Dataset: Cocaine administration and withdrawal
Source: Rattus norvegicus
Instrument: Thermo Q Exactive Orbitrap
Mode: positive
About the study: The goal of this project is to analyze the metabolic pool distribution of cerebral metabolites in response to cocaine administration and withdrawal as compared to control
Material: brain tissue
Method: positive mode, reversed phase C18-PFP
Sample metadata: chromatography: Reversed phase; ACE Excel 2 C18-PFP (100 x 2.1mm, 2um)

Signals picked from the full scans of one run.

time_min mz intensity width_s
2.54 536.1 2.4e5 3
2.54 402.6 1.8e5 3
2.55 536.6 2.1e5 2
2.55 442.4 2.1e5 2
2.55 552.8 6.4e5 3
2.55 416.1 4.9e5 3
2.55 736.3 1.6e5 3
2.56 170.2 2.0e6 2
2.56 187.0 8.2e5 2
2.56 337.9 4.8e5 2
2.56 593.1 1.7e5 4
2.57 169.2 8.2e6 2
2.57 186.0 3.0e6 2
2.57 336.8 1.2e6 2
2.57 359.0 4.7e5 2
2.57 358.1 3.1e5 2
2.57 360.0 2.6e5 2
2.57 191.1 2.2e5 2
2.57 447.0 2.1e5 2
2.57 363.5 1.7e5 2
2.57 433.1 1.6e5 2
2.57 448.0 1.5e5 2
2.57 432.2 1.4e5 1
2.57 364.5 1.4e5 2
2.58 168.3 2.0e6 2
2.58 167.4 2.1e5 2
2.58 523.9 2.0e5 5
2.58 261.2 5.9e5 2
2.58 352.9 5.8e5 2
2.58 573.9 1.6e5 2
2.58 351.9 1.5e5 2
2.58 375.0 1.3e5 2
2.59 444.5 2.6e5 2
2.60 185.1 7.3e6 2
2.60 368.8 2.9e6 2
2.60 202.0 1.2e6 2
2.60 368.2 9.6e5 2
2.60 385.7 3.3e5 2
2.60 390.9 2.7e5 2
2.60 207.2 1.8e5 2
2.60 367.3 1.5e5 3
2.60 606.1 1.3e5 1
2.60 201.3 3.5e5 2
2.60 384.9 2.4e5 1
2.60 584.4 1.5e5 2
2.62 401.8 1.3e5 2
2.63 566.8 1.6e5 4
2.63 567.1 2.3e5 3
2.64 357.1 1.4e6 2
2.64 416.8 3.8e5 2
2.64 414.0 3.3e5 2
2.64 831.0 1.3e5 2
2.66 344.2 4.5e5 2
2.66 235.2 3.9e5 2
2.66 295.2 1.4e5 2
2.69 488.6 2.8e5 3
2.69 190.1 2.2e5 4
2.69 195.9 1.5e5 7
2.70 429.9 5.0e5 2
2.70 644.1 3.0e5 2
2.70 95.6 1.4e5 6
2.71 302.2 2.2e5 2
2.71 251.1 1.9e5 1
2.71 268.0 1.8e5 1
2.72 449.8 2.6e5 1
2.73 200.1 4.3e7 2
2.73 202.1 1.4e7 2
2.73 362.0 3.0e6 2
2.73 398.7 1.1e6 2
2.73 364.0 1.1e6 2
2.73 400.8 6.6e5 2
2.73 398.1 3.0e5 2
2.73 367.7 1.7e5 2
2.73 347.9 1.3e5 2
2.73 231.2 1.2e5 2
2.73 259.8 1.2e5 2
2.75 96.1 3.3e5 2
2.75 874.8 2.9e5 2
2.75 525.4 2.6e5 2
2.76 656.5 8.3e5 2
2.76 502.9 1.1e5 2
2.77 495.7 5.4e5 2
2.78 660.4 2.3e5 4
2.78 95.4 1.2e5 8
2.78 642.9 2.1e5 2
2.79 539.1 5.0e5 2
2.79 245.1 2.0e5 2
2.79 647.8 1.2e5 2
2.80 323.1 1.6e5 2
2.81 149.1 1.2e5 9
2.81 536.2 1.2e5 3
2.81 655.8 1.7e5 4
2.81 178.0 1.2e5 2
2.82 970.3 6.6e5 3
2.82 492.3 3.3e5 3
2.82 808.7 3.1e5 4
2.83 648.2 7.4e5 2
2.83 388.2 5.3e5 2
2.83 486.4 4.8e5 2
2.83 970.7 3.7e5 4
2.84 510.0 3.9e5 2
2.84 166.1 2.9e5 8
2.84 679.4 1.6e5 4
2.85 339.2 1.5e5 2
2.87 377.2 4.3e6 2
2.87 752.6 4.0e5 3
2.87 95.7 2.2e5 8
2.88 970.2 1.2e5 3
2.89 236.0 2.6e5 2
2.89 506.4 2.2e5 2
2.90 667.1 1.8e5 2
2.90 445.2 1.3e5 2
2.90 592.4 1.3e5 3
2.91 973.0 2.5e5 3
2.93 375.2 1.2e5 2
2.94 244.1 1.1e7 2
2.94 246.0 1.0e7 2
2.94 488.6 3.1e5 2
2.94 486.6 1.7e5 2
2.94 490.6 1.6e5 2
2.95 197.2 2.2e5 2
2.95 440.8 1.5e5 2
2.95 439.8 1.4e5 2
2.95 798.6 1.4e5 3
2.96 196.1 3.2e5 2
2.96 432.2 5.3e5 2
2.96 799.2 2.1e5 2
2.97 599.6 5.8e5 3
2.98 233.1 1.2e5 2
2.98 444.8 1.1e5 3
3.01 352.3 1.9e5 2
3.01 596.0 3.7e5 3
3.01 794.0 1.2e5 3
3.03 214.1 2.3e5 2
3.04 237.1 2.8e5 2
3.07 770.9 2.6e5 2
3.09 476.3 3.8e5 2
3.12 376.1 2.6e5 2
3.13 160.2 1.7e5 2
3.14 234.1 3.3e6 2
3.14 267.1 1.7e6 2
3.14 139.2 7.0e5 2
3.14 283.8 2.1e5 2
3.14 454.9 1.6e5 2
3.14 171.0 1.4e5 3
3.15 217.2 2.0e6 2
3.15 449.6 3.6e5 2
3.15 239.1 2.5e5 2
3.15 138.3 1.1e5 2
3.20 520.3 3.5e5 2
3.21 588.0 1.5e5 3
3.28 96.0 4.1e5 4
3.28 194.1 1.2e5 2
3.30 564.3 3.0e5 2
3.30 186.1 2.4e5 20
3.30 248.0 1.3e5 2
3.34 151.2 2.0e6 2
3.35 150.3 2.2e5 3
3.39 96.1 4.0e5 8
3.39 608.3 2.4e5 2
3.39 313.1 1.3e5 2
3.41 184.2 1.3e5 2
3.44 470.0 6.0e5 2
3.44 247.2 3.3e5 2
3.44 263.9 2.6e5 2
3.44 475.4 1.9e5 2
3.45 453.4 3.6e5 2
3.47 335.2 2.2e5 2
3.47 652.3 1.5e5 2
3.48 166.2 1.2e5 3
3.49 352.1 1.5e5 2
3.49 182.2 2.5e6 2
3.49 199.0 2.3e6 3
3.49 377.6 6.3e5 3
3.49 378.8 3.1e5 2
3.49 204.2 2.3e5 3
3.49 383.9 1.5e5 2
3.50 181.2 9.5e6 2
3.50 198.1 8.7e6 3
3.50 180.3 1.5e6 2
3.50 197.3 1.2e6 3
3.50 360.6 1.1e6 2
3.50 377.4 8.6e5 3
3.50 203.1 8.1e5 2
3.50 135.2 4.1e5 3
3.50 382.9 3.1e5 2
3.50 595.9 2.2e5 2
3.50 596.9 1.7e5 3
3.50 594.1 1.7e5 3
3.50 594.9 1.7e5 3
3.50 250.1 1.3e5 2
3.50 359.4 1.3e5 2
3.50 602.9 1.2e5 2
3.50 255.2 1.2e5 2
3.51 445.9 1.2e5 2
3.52 670.2 1.1e5 3
3.54 357.2 2.4e5 2
3.55 389.3 1.8e5 2
3.57 994.9 1.1e5 2
3.61 379.3 3.4e5 2
3.66 95.8 2.8e5 13
3.68 401.3 3.0e5 2
3.68 392.8 1.1e5 2
3.69 836.6 1.4e5 2
3.70 280.3 1.4e5 2
3.73 168.1 2.5e5 3
3.73 150.1 6.3e6 2
3.73 151.2 1.4e6 2
3.73 299.0 9.9e5 2
3.73 167.0 7.2e5 2
3.73 181.8 5.9e5 2
3.73 300.0 4.0e5 2
3.73 423.4 2.2e5 2
3.73 172.1 2.0e5 2
3.73 395.2 1.5e5 2
3.73 183.0 1.4e5 3
3.73 396.1 1.1e5 3
3.74 298.2 2.6e5 2
3.74 166.3 1.2e5 3
3.75 149.3 3.8e5 2
3.75 773.1 1.4e5 2
3.75 901.1 4.9e5 4
3.75 772.4 2.5e5 2
3.75 676.1 1.6e5 2
3.75 377.1 1.1e5 2
3.75 378.0 1.1e5 2
3.77 180.1 8.1e5 2
3.77 163.2 2.3e5 2
3.77 185.2 1.3e5 5
3.79 445.2 3.2e5 2
3.79 445.9 1.6e5 2
3.79 436.9 1.4e5 2
3.82 243.1 3.5e5 2
3.82 341.0 1.7e5 3
3.83 171.2 2.4e6 3
3.83 930.5 1.3e5 2
3.83 467.3 2.6e5 2
3.86 95.4 1.3e5 5
3.87 879.8 1.5e5 2
3.88 320.0 4.3e5 2
3.88 489.5 3.0e5 2
3.88 303.2 1.5e5 2
3.88 352.1 1.5e5 2
3.88 334.2 1.2e5 3
3.89 319.0 7.9e5 2
3.89 603.0 6.9e5 2
3.89 301.2 5.5e5 2
3.89 604.0 4.9e5 2
3.89 302.2 3.5e5 2
3.89 318.1 2.4e5 3
3.89 602.0 1.6e5 2
3.89 626.0 1.5e5 2
3.89 300.2 1.5e5 3
3.89 625.0 1.3e5 2
3.89 324.3 1.2e5 3
3.91 196.1 3.1e5 3
3.93 511.5 3.6e5 2
3.94 95.9 3.3e5 11
3.94 147.1 1.4e5 7
3.96 212.0 2.2e5 2
3.96 306.2 1.9e5 2
3.97 533.4 2.9e5 2
3.97 294.1 1.1e5 3
3.98 220.0 3.2e5 2
3.98 203.1 1.1e5 2
4.00 96.8 2.4e6 114
4.00 186.1 2.5e5 46
4.01 555.4 2.7e5 2
4.01 366.3 6.3e5 2
4.04 577.4 2.9e5 2
4.08 599.5 2.2e5 2
4.08 95.5 1.5e5 15
4.11 621.5 1.8e5 2
4.11 420.4 1.4e5 2
4.12 139.2 3.7e5 3
4.12 195.2 2.6e5 2
4.12 213.0 1.7e5 2
4.12 869.8 1.2e5 3
4.13 212.1 6.4e5 2
4.13 211.4 2.5e5 2
4.14 435.1 1.9e5 2
4.14 643.5 1.8e5 2
4.16 426.3 1.3e5 3
4.17 449.8 1.5e5 2
4.19 464.3 1.6e5 3
4.20 687.6 1.2e5 2
4.22 479.2 2.5e5 2
4.25 493.8 2.8e5 2
4.27 508.5 2.4e5 2
4.27 510.2 1.1e5 2
4.28 95.9 2.6e5 3
4.29 523.2 2.7e5 2
4.31 181.2 4.2e5 3
4.31 537.9 2.7e5 2
4.31 198.0 2.2e5 3
4.32 95.4 1.1e5 5
4.34 552.6 2.8e5 2
4.34 394.3 1.1e5 2
4.36 567.3 2.4e5 2
4.37 582.1 2.3e5 2
4.39 596.8 1.6e5 2
4.39 204.8 1.2e5 32
4.39 596.3 1.1e5 1
4.41 611.1 1.3e5 3
4.42 611.4 1.8e5 4
4.43 625.9 1.2e5 2
4.44 988.9 1.3e5 3
4.45 95.9 3.0e5 4
4.51 242.0 2.3e6 2
4.51 256.3 4.8e5 3
4.51 465.3 2.1e5 3
4.51 247.1 1.5e5 2
4.51 225.2 9.5e5 3
4.51 256.7 2.6e5 2
4.52 227.1 4.5e5 2
4.52 208.4 1.2e5 4
4.52 540.0 1.1e5 2
4.53 226.1 1.2e6 2
4.53 209.2 4.0e5 2
4.53 199.2 3.3e5 3
4.53 210.2 1.3e5 2
4.54 322.3 3.5e5 2
4.58 192.2 1.1e5 2
4.60 408.3 1.0e6 2
4.64 223.1 1.2e5 2
4.67 890.0 1.2e5 2
4.70 585.3 1.3e5 2
4.70 594.2 1.1e5 2
4.72 95.6 2.6e5 8
4.73 256.0 6.7e5 2
4.73 239.2 2.4e5 2
4.75 158.2 6.6e5 2
4.75 914.3 1.3e5 3
4.76 396.1 2.2e5 2
4.79 244.2 1.2e5 2
4.80 279.1 2.6e5 2
4.83 941.4 1.2e5 1
4.83 999.7 1.1e5 2
4.84 976.7 2.2e5 2
4.86 964.5 1.1e5 4
4.88 225.2 5.9e5 2
4.93 374.8 2.2e5 1
4.93 376.9 1.3e5 2
4.94 253.1 1.3e5 2
4.97 209.2 6.2e5 2
4.99 468.2 3.8e5 2
4.99 179.2 1.3e5 2
5.00 473.4 1.4e5 2
5.03 196.8 1.3e5 22
5.03 326.5 1.1e5 2
5.03 95.9 2.1e5 4
5.05 198.9 2.0e5 19
5.05 300.2 1.1e5 2
5.07 330.1 1.5e5 2
5.07 217.0 1.3e5 2
5.08 306.2 6.4e6 2
5.08 289.1 1.1e6 2
5.08 311.3 7.0e5 2
5.09 288.4 2.8e5 2
5.09 145.1 1.7e5 4
5.09 284.1 1.1e5 2
5.10 164.9 1.6e5 25
5.12 342.0 4.0e5 2
5.12 540.1 3.4e5 2
5.12 325.0 2.2e5 2
5.13 277.8 1.5e5 1
5.13 246.1 1.4e5 2
5.15 260.0 1.3e5 2
5.16 354.3 1.1e5 2
5.17 324.4 1.9e6 2
5.17 323.5 3.4e5 2
5.17 346.3 2.0e5 2
5.18 332.1 5.2e5 2
5.18 337.3 3.1e5 2
5.20 612.2 1.8e5 2
5.20 642.1 1.1e5 2
5.20 341.9 1.6e5 2
5.20 426.2 1.2e5 1
5.23 284.0 1.6e5 2
5.26 378.2 1.7e7 2
5.26 361.1 5.2e6 2
5.26 383.3 2.5e6 2
5.26 360.5 4.7e5 2
5.26 330.0 4.1e5 2
5.26 289.0 1.9e5 2
5.26 335.3 1.7e5 2
5.26 313.1 1.7e5 2
5.26 301.2 1.5e5 3
5.26 461.3 1.3e5 2
5.27 279.1 4.3e5 3
5.27 334.1 2.6e5 2
5.27 272.0 2.1e5 2
5.27 339.3 1.4e5 2
5.30 87.1 5.1e5 18
5.30 102.2 3.9e5 7
5.30 186.2 1.9e5 7
5.30 101.2 1.1e5 15
5.33 290.1 1.7e5 3
5.34 667.1 3.0e5 7
5.34 206.2 1.6e5 2
